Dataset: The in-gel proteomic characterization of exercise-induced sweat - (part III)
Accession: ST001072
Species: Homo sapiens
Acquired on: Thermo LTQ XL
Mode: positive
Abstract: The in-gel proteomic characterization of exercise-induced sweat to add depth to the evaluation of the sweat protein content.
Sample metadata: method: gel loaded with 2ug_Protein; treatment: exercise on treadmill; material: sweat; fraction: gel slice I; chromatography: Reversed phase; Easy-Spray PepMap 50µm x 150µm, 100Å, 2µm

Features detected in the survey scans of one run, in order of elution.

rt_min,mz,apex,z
53.16,1203.910,2.8e3,-
53.16,593.157,2.0e3,-
53.16,1037.536,1.8e3,-
53.16,359.063,1.6e3,-
53.30,394.346,2.3e3,-
53.41,491.051,2.4e3,-
53.55,483.932,2.9e3,-
53.55,987.272,1.7e3,-
53.68,503.317,3.6e3,-
53.68,1517.894,3.5e3,-
53.68,965.254,3.1e3,-
53.68,924.813,2.4e3,-
53.80,961.459,6.9e3,-
53.80,960.518,2.3e3,-
53.94,942.148,2.7e3,-
54.07,928.317,6.1e3,-
54.20,984.869,3.9e3,-
54.20,708.375,2.6e3,-
54.20,924.980,2.2e3,3
54.20,454.154,1.6e3,-
54.34,456.139,8.0e3,-
54.34,1116.381,5.9e3,-
54.34,987.473,4.9e3,-
54.47,446.145,9.2e3,-
54.47,361.024,9.1e3,-
54.47,504.106,9.0e3,-
54.60,1112.581,6.2e3,-
54.60,352.238,2.8e3,-
54.60,816.215,2.8e3,-
54.60,815.212,2.7e3,-
54.69,390.203,6.2e3,-
54.69,925.481,6.0e3,-
54.69,669.330,2.2e3,-
54.69,684.201,1.7e3,-
54.78,1113.180,6.4e3,-
54.78,929.983,3.7e3,-
54.78,505.181,3.6e3,-
54.78,401.165,2.5e3,-
54.78,928.483,2.4e3,-
54.78,584.799,2.3e3,-
54.78,552.126,2.1e3,-
54.86,945.493,2.5e3,-
54.97,930.150,5.1e3,-
54.97,988.074,2.3e3,-
55.06,431.084,1.1e4,-
55.06,506.101,2.4e3,-
55.12,374.078,1.6e3,-
55.23,985.069,3.7e3,-
55.30,579.121,3.3e3,-
55.30,375.035,2.3e3,-
55.43,962.258,2.5e3,-
55.55,1203.910,2.6e3,-
55.55,394.346,1.6e3,-
55.58,519.137,6.7e3,-
55.87,353.247,1.5e4,-
55.87,429.260,1.0e4,-
55.87,435.234,9.8e3,-
55.87,389.268,8.1e3,-
55.87,371.257,7.9e3,-
55.87,453.174,3.8e3,-
56.04,741.193,3.1e3,-
56.15,434.881,3.1e3,-
56.15,563.073,2.6e3,-
56.28,930.149,4.9e3,2
56.28,419.993,2.3e3,-
56.41,373.080,5.6e3,-
56.53,1116.378,2.9e3,-
56.53,399.346,2.1e3,-
56.53,536.953,2.0e3,-
56.66,393.297,7.0e3,-
56.66,505.102,6.1e3,-
56.66,578.125,4.7e3,-
56.66,432.084,2.8e3,-
56.66,491.050,2.0e3,-
56.78,579.349,4.4e3,-
56.78,407.299,3.2e3,-
56.78,909.494,3.1e3,-
56.78,520.137,2.9e3,-
56.78,458.936,2.7e3,-
56.78,924.980,2.5e3,-
56.78,924.813,2.4e3,-
56.78,1109.774,2.3e3,-
56.91,558.419,3.2e4,1
56.91,607.401,6.8e3,-
56.91,400.984,5.3e3,-
56.91,585.419,4.5e3,-
57.05,424.896,4.0e3,-
57.05,506.103,1.8e3,-
57.15,929.982,4.6e3,-
57.15,560.869,1.9e3,-
57.26,483.933,4.4e3,-
57.26,930.816,3.2e3,-
57.26,376.898,2.7e3,-
57.26,430.912,2.3e3,-
57.46,961.860,3.8e3,-
57.59,1682.202,4.2e3,-
57.59,367.992,3.6e3,-
57.59,382.044,2.4e3,-
57.72,824.442,6.6e3,-
57.72,1069.525,4.6e3,-
57.72,962.060,3.9e3,-
57.72,961.459,3.7e3,-
57.72,669.329,3.1e3,-
57.72,499.748,3.1e3,-
57.72,988.072,2.6e3,-
57.85,704.621,1.9e4,2
57.85,708.870,1.0e4,2
57.85,798.373,7.8e3,-
57.85,897.442,5.8e3,-
57.85,371.162,5.4e3,-
57.85,987.474,4.9e3,-
57.85,964.061,4.8e3,-
57.85,964.661,4.4e3,-
57.85,767.901,4.1e3,-
57.85,475.002,3.8e3,-
57.85,873.977,3.6e3,-
57.85,946.817,3.1e3,-
57.98,704.872,3.1e4,2
57.98,561.359,3.0e4,1
57.98,1113.178,1.0e4,-
57.98,708.620,9.1e3,2
57.98,1112.978,7.5e3,-
57.98,960.520,4.5e3,-
57.98,526.260,4.3e3,-
57.98,451.229,3.2e3,-
57.98,413.265,2.9e3,-
57.98,658.237,2.6e3,-
58.11,939.160,4.1e4,3
58.11,944.825,1.9e4,-
58.11,1112.778,1.0e4,-
58.11,945.160,8.4e3,-
58.11,367.209,6.8e3,-
58.11,381.224,6.6e3,-
58.11,443.040,4.8e3,-
58.11,407.203,4.5e3,-
58.24,371.257,9.5e3,-
58.24,353.229,8.4e3,-
58.24,364.268,4.8e3,-
58.24,409.219,3.4e3,-
58.24,395.204,2.9e3,-
58.36,351.215,1.3e4,-
58.36,391.283,1.2e4,-
58.36,369.225,7.8e3,-
58.47,475.377,6.9e3,-
58.59,523.383,5.9e4,1
58.59,367.268,5.9e4,-
58.59,660.487,4.5e4,-
58.59,425.310,3.2e4,-
58.59,581.424,2.6e4,-
58.59,483.351,2.2e4,-
58.70,551.502,1.3e4,1
58.70,369.263,1.1e4,-
58.83,662.303,4.3e4,-
58.83,529.351,1.8e3,-
59.25,823.538,1.4e4,-
59.25,735.484,6.9e3,1
59.25,793.526,6.3e3,-
59.25,809.522,1.6e3,-
59.25,663.428,9.5e2,-
59.53,969.667,1.5e4,1
59.53,964.711,1.1e4,1
59.68,503.317,1.4e3,-
59.68,782.529,6.6e2,-
59.82,621.416,6.0e4,1
59.82,563.374,1.2e4,1
59.82,505.333,4.3e3,1
59.82,562.362,1.1e3,-
59.82,545.364,8.2e2,-
59.82,635.395,6.3e2,-
59.96,680.461,3.7e4,1
59.96,639.627,1.2e4,1
59.96,619.401,9.3e3,1
59.96,678.446,3.8e3,-
59.96,591.370,2.3e3,-
59.96,723.485,1.9e3,1
59.96,1112.288,8.5e2,-
59.96,533.327,8.2e2,-
60.09,352.339,5.1e4,1
60.09,712.249,2.0e4,1
60.09,674.503,6.1e3,1
60.09,591.494,5.4e3,1
60.09,734.231,4.0e3,-
60.09,523.470,2.1e3,-
60.09,586.539,2.1e3,-
60.09,398.240,2.0e3,-
60.09,1147.324,1.9e3,-
60.09,660.612,1.8e3,-
60.09,1129.315,1.7e3,-
60.09,1223.342,1.5e3,-
60.09,1221.345,1.5e3,-
60.09,1073.309,1.5e3,-
60.09,693.437,1.4e3,-
60.09,1146.323,1.4e3,-
60.09,447.115,1.3e3,-
60.09,447.291,1.2e3,-
60.09,405.320,9.6e2,-
60.09,429.281,9.4e2,-
60.09,355.281,9.3e2,-
60.09,616.461,9.0e2,-
60.09,445.275,6.9e2,-
